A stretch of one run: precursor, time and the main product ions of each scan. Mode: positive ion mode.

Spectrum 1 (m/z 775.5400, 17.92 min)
strong (>30%): 497.123
medium (5-30%): 498.224 518.848 659.115
weak (<5%): 662.249 673.759

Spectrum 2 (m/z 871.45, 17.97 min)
strong (>30%): 593.183 594.261
medium (5-30%): 533.057 592.323 649.130 853.363
weak (<5%): 322.712 407.133 421.038 460.334 533.895 561.378 771.012 842.115 843.051

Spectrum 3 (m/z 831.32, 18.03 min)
strong (>30%): 534.911 536.638 562.815 616.848 653.199 683.084 709.138 718.031 725.075 735.276 785.151 803.218 813.216
medium (5-30%): 276.202 279.088 397.294 509.725 517.025 588.813 627.222 629.531 655.022 670.212 693.159 698.472 735.938 759.376 812.294

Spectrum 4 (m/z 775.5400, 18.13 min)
strong (>30%): 497.279 775.551
medium (5-30%): 498.252 519.236 618.214 662.167 663.147
weak (<5%): 586.032

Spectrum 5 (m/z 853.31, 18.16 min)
strong (>30%): 696.132 740.187 761.175
medium (5-30%): 515.092 517.929 559.490 560.162 575.093 586.208 667.192 677.795 697.231 733.162 739.127 741.094 759.253 760.383 762.190 825.108 826.255 835.177
weak (<5%): 509.767 561.142 582.074 689.844 694.040 717.109 747.155

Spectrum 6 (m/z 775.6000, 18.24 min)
strong (>30%): 497.234
medium (5-30%): 498.333 519.210
weak (<5%): 522.761

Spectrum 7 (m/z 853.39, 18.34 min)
strong (>30%): 696.157 697.172 740.094 761.172 762.222
medium (5-30%): 518.077 560.084 575.143 586.053 667.029 677.290 678.260 695.162 741.083 759.149 825.318 826.246 835.188 836.238
weak (<5%): 404.897 446.859 587.381 610.934 648.220 653.049 694.341 722.234 733.270

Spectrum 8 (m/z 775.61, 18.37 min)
strong (>30%): 497.209 519.122
medium (5-30%): 498.314 651.279
weak (<5%): 661.966 757.115

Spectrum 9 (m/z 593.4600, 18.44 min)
strong (>30%): 533.191 534.181
weak (<5%): 564.201 575.099

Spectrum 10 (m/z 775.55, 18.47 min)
strong (>30%): 497.211 618.143 618.977 662.018 663.048
medium (5-30%): 489.059 492.089 498.034 519.015 586.075
weak (<5%): 461.977 472.057 472.958 474.773 529.602 571.750 574.776 600.182 638.147 737.212 748.424

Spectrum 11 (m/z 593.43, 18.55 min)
strong (>30%): 533.164
medium (5-30%): 534.053 547.332 574.964
weak (<5%): 460.456 474.665 575.885

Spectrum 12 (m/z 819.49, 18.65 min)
strong (>30%): 704.231 748.232
medium (5-30%): 611.836 705.255 747.207 749.363 775.021 776.136 801.238
weak (<5%): 363.430 419.942 475.861 647.605 708.935 714.856 733.669 760.205 782.805 802.585

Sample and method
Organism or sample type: Microcystis aeruginosa
MS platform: LCQ Classic
Project: Microcystis aeruginosa
Tags: proteomics
MassIVE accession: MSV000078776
